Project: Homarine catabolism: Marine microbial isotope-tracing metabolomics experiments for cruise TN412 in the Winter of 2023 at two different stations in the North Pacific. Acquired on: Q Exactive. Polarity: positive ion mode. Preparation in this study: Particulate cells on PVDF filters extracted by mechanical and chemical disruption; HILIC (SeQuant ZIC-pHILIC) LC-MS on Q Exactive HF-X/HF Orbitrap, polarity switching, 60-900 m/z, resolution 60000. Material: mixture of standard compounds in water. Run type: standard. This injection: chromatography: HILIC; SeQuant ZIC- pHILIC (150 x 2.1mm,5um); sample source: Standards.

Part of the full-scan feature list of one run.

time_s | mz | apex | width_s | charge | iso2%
716 | 431.071 | 2.8e4 | 10 | - | -
716 | 124.044 | 2.7e4 | 37 | - | -
716 | 203.956 | 2.5e4 | 20 | - | -
716 | 183.062 | 2.5e4 | 13 | - | -
716 | 208.935 | 2.4e4 | 20 | - | -
716 | 121.072 | 2.4e4 | 10 | - | -
717 | 129.077 | 5.1e4 | 77 | - | -
717 | 120.972 | 3.2e4 | 20 | - | -
717 | 296.987 | 2.7e4 | 13 | - | -
717 | 199.039 | 2.6e4 | 10 | - | -
717 | 235.022 | 2.6e4 | 21 | - | -
717 | 186.953 | 2.5e4 | 12 | - | -
717 | 275.091 | 2.4e4 | 15 | - | -
717 | 178.986 | 2.3e4 | 39 | - | -
718 | 263.011 | 7.4e4 | 13 | - | -
718 | 162.929 | 5.1e4 | 22 | - | -
718 | 313.996 | 3.3e4 | 24 | - | -
718 | 202.922 | 3.1e4 | 23 | - | -
718 | 105.070 | 2.9e4 | 7 | - | -
718 | 278.903 | 2.8e4 | 14 | - | -
719 | 375.938 | 3.6e4 | 27 | - | -
719 | 351.937 | 3.5e4 | 18 | - | -
719 | 452.881 | 3.3e4 | 18 | - | -
719 | 256.984 | 3.1e4 | 22 | - | -
719 | 149.117 | 2.6e4 | 18 | - | -
719 | 115.076 | 2.4e4 | 6 | - | -
719 | 317.066 | 2.3e4 | 13 | - | -
719 | 62.982 | 1.2e5 | 26 | - | -
719 | 87.056 | 2.7e4 | 31 | - | -
720 | 81.045 | 6.8e4 | 8 | - | -
720 | 144.928 | 4.7e4 | 24 | - | -
720 | 209.069 | 3.6e4 | 27 | - | -
720 | 186.944 | 2.5e4 | 19 | - | -
720 | 112.421 | 2.3e4 | 8 | - | -
721 | 124.087 | 1.6e5 | 8 | - | -
721 | 78.956 | 2.4e4 | 25 | - | -
722 | 123.055 | 1.5e5 | 5 | - | -
722 | 60.058 | 4.8e4 | 20 | - | -
722 | 317.042 | 3.8e4 | 11 | - | -
723 | 295.059 | 1.4e5 | 14 | - | -
723 | 576.193 | 2.7e4 | 24 | - | -
723 | 193.002 | 2.6e4 | 20 | - | -
723 | 244.191 | 2.4e4 | 6 | - | -
724 | 122.007 | 5.8e4 | 26 | - | -
724 | 445.165 | 4.7e4 | 8 | - | -
724 | 228.123 | 2.5e4 | 12 | - | -
725 | 161.092 | 3.8e4 | 15 | - | -
725 | 63.064 | 3.3e4 | 14 | - | -
725 | 252.048 | 3.2e4 | 7 | - | -
725 | 114.066 | 2.6e4 | 16 | - | -
725 | 251.054 | 2.5e4 | 5 | - | -
726 | 365.105 | 1.7e5 | 26 | 1 | -
726 | 198.001 | 3.0e4 | 41 | - | -
726 | 94.046 | 2.7e4 | 27 | - | -
726 | 183.102 | 2.3e4 | 40 | - | -
726 | 100.025 | 2.3e4 | 29 | - | -
727 | 637.135 | 4.8e4 | 8 | - | -
727 | 351.535 | 4.7e4 | 13 | - | -
727 | 167.107 | 3.5e4 | 24 | - | -
727 | 226.053 | 3.3e4 | 9 | - | -
727 | 172.153 | 2.3e4 | 64 | - | -
728 | 112.051 | 4.5e4 | 20 | - | -
728 | 695.133 | 4.0e4 | 10 | - | -
728 | 870.618 | 3.4e4 | 9 | - | -
728 | 106.050 | 2.8e4 | 19 | - | -
729 | 392.034 | 1.3e5 | 17 | - | -
729 | 697.089 | 7.1e4 | 13 | 2 | -
729 | 764.075 | 6.1e4 | 15 | - | -
729 | 414.016 | 4.3e4 | 6 | - | -
729 | 708.582 | 3.4e4 | 7 | 2 | -
729 | 524.058 | 3.3e4 | 11 | - | -
729 | 170.129 | 2.8e4 | 16 | - | -
729 | 98.061 | 2.4e4 | 4 | - | -
729 | 141.113 | 2.4e4 | 13 | - | -
730 | 448.030 | 8.2e4 | 17 | - | -
730 | 686.599 | 7.8e4 | 14 | - | -
730 | 683.090 | 6.7e4 | 9 | 2 | -
730 | 848.637 | 6.4e4 | 13 | 2 | -
730 | 411.067 | 3.8e4 | 12 | - | -
730 | 717.115 | 3.5e4 | 6 | - | -
730 | 181.122 | 2.8e4 | 12 | - | -
730 | 195.123 | 2.7e4 | 10 | - | -
730 | 222.112 | 2.6e4 | 18 | - | -
730 | 880.050 | 2.6e4 | 12 | - | -
730 | 155.107 | 2.4e4 | 30 | - | -
730 | 154.086 | 2.4e4 | 18 | - | -
730 | 542.069 | 1.4e5 | 11 | 1 | -
730 | 301.143 | 1.0e5 | 8 | - | -
730 | 705.072 | 5.9e4 | 10 | - | -
730 | 525.067 | 5.3e4 | 8 | - | -
730 | 183.161 | 3.8e4 | 36 | - | -
730 | 410.032 | 3.1e4 | 7 | - | -
730 | 621.041 | 2.9e4 | 10 | - | -
730 | 724.049 | 2.8e4 | 13 | - | -
730 | 273.148 | 2.7e4 | 12 | - | -
730 | 71.061 | 2.6e4 | 11 | - | -
730 | 108.081 | 2.3e4 | 18 | - | -
731 | 124.087 | 1.8e5 | 12 | - | -
731 | 113.110 | 1.3e5 | 75 | - | -
731 | 859.629 | 7.4e4 | 8 | 2 | -
731 | 60.058 | 7.3e4 | 8 | - | -
731 | 81.045 | 7.2e4 | 9 | - | -
731 | 702.066 | 5.1e4 | 17 | - | -
731 | 694.081 | 4.9e4 | 10 | - | -
731 | 213.094 | 4.7e4 | 15 | - | -
731 | 125.108 | 4.1e4 | 28 | - | -
731 | 248.170 | 3.7e4 | 51 | - | -
731 | 780.650 | 3.7e4 | 8 | - | -
731 | 303.138 | 3.5e4 | 5 | - | -
731 | 105.070 | 3.5e4 | 6 | - | -
731 | 705.574 | 2.4e4 | 10 | - | -
732 | 724.083 | 9.9e4 | 17 | 1 | -
732 | 93.041 | 5.1e4 | 23 | - | -
732 | 213.160 | 2.4e4 | 29 | - | -
733 | 139.027 | 3.0e4 | 31 | - | -
733 | 131.082 | 2.8e4 | 10 | - | -
733 | 145.986 | 2.7e4 | 8 | - | -
734 | 708.081 | 1.5e5 | 17 | - | -
734 | 688.103 | 4.9e4 | 9 | - | -
734 | 104.107 | 2.8e4 | 5 | - | -
734 | 112.421 | 2.6e4 | 5 | - | -
735 | 359.148 | 7.8e4 | 8 | - | -
735 | 443.099 | 4.3e4 | 9 | - | -
735 | 226.180 | 3.8e4 | 79 | - | -
735 | 89.043 | 3.4e4 | 9 | - | -
735 | 91.053 | 3.4e4 | 7 | - | -
735 | 123.067 | 3.0e4 | 44 | - | -
735 | 227.194 | 2.5e4 | 19 | - | -
736 | 214.006 | 5.6e4 | 8 | - | -
736 | 70.029 | 5.1e4 | 8 | - | -
736 | 111.056 | 5.0e4 | 107 | - | -
736 | 161.129 | 4.1e4 | 37 | - | -
736 | 428.037 | 3.4e4 | 13 | - | -
736 | 164.136 | 2.5e4 | 27 | - | -
737 | 227.034 | 4.9e4 | 9 | - | -
737 | 149.059 | 4.4e4 | 18 | - | -
737 | 386.026 | 2.9e4 | 12 | - | -
738 | 82.066 | 8.1e4 | 13 | - | -
738 | 368.097 | 5.6e4 | 36 | - | -
739 | 457.114 | 9.8e4 | 10 | - | -
739 | 398.041 | 8.2e4 | 10 | - | -
739 | 189.123 | 5.2e4 | 8 | - | -
739 | 233.038 | 4.6e4 | 8 | - | -
739 | 412.104 | 3.6e4 | 9 | - | -
739 | 226.053 | 3.1e4 | 15 | - | -
740 | 170.042 | 1.0e5 | 9 | - | -
740 | 315.158 | 9.6e4 | 16 | - | -
740 | 128.071 | 9.1e4 | 11 | - | -
740 | 249.016 | 5.2e4 | 5 | - | -
740 | 819.143 | 3.1e4 | 6 | - | -
740 | 198.001 | 2.8e4 | 7 | - | -
740 | 186.185 | 2.6e4 | 16 | - | -
741 | 68.050 | 1.7e5 | 12 | - | -
741 | 313.143 | 5.3e4 | 33 | - | -
741 | 226.038 | 4.0e4 | 11 | - | -
741 | 172.097 | 3.3e4 | 24 | - | -
741 | 60.058 | 6.4e4 | 9 | - | -
741 | 79.042 | 4.0e4 | 13 | - | -
741 | 197.017 | 3.0e4 | 6 | - | -
742 | 303.085 | 1.0e5 | 5 | - | -
742 | 306.087 | 5.0e4 | 14 | - | -
742 | 85.077 | 3.2e4 | 8 | - | -
743 | 124.087 | 1.7e5 | 13 | - | -
743 | 271.078 | 1.5e5 | 11 | - | -
743 | 453.220 | 1.2e5 | 7 | - | -
743 | 475.203 | 9.9e4 | 8 | - | -
743 | 122.071 | 8.8e4 | 14 | - | -
743 | 404.121 | 8.1e4 | 9 | - | -
743 | 426.103 | 6.7e4 | 9 | - | -
743 | 105.070 | 4.8e4 | 14 | - | -
743 | 290.269 | 3.9e4 | 44 | - | -
743 | 290.110 | 3.7e4 | 7 | - | -
743 | 69.045 | 2.6e4 | 9 | - | -
743 | 114.061 | 2.5e4 | 10 | - | -
744 | 229.119 | 1.2e5 | 12 | - | -
744 | 93.045 | 9.9e4 | 14 | - | -
744 | 219.028 | 5.1e4 | 14 | - | -
744 | 345.096 | 4.3e4 | 7 | - | -
744 | 234.185 | 3.9e4 | 15 | - | -
744 | 157.080 | 3.9e4 | 12 | - | -
744 | 389.102 | 3.7e4 | 12 | - | -
744 | 448.086 | 3.2e4 | 7 | - | -
745 | 198.087 | 1.3e5 | 13 | - | -
745 | 138.022 | 1.2e5 | 15 | - | -
745 | 209.103 | 9.8e4 | 13 | - | -
745 | 305.091 | 6.1e4 | 11 | - | -
745 | 382.140 | 5.7e4 | 11 | - | -
745 | 223.096 | 4.3e4 | 32 | - | -
745 | 215.970 | 3.7e4 | 16 | - | -
745 | 77.039 | 3.6e4 | 7 | - | -
745 | 355.021 | 3.5e4 | 14 | - | -
745 | 151.097 | 3.0e4 | 8 | - | -
745 | 217.994 | 2.3e4 | 9 | - | -
746 | 250.099 | 1.3e5 | 12 | - | -
746 | 293.134 | 1.2e5 | 11 | - | -
746 | 333.040 | 1.2e5 | 12 | - | -
746 | 241.155 | 6.5e4 | 90 | - | -
746 | 269.044 | 4.6e4 | 8 | - | -
746 | 305.053 | 4.5e4 | 13 | - | -
746 | 291.026 | 4.0e4 | 7 | - | -
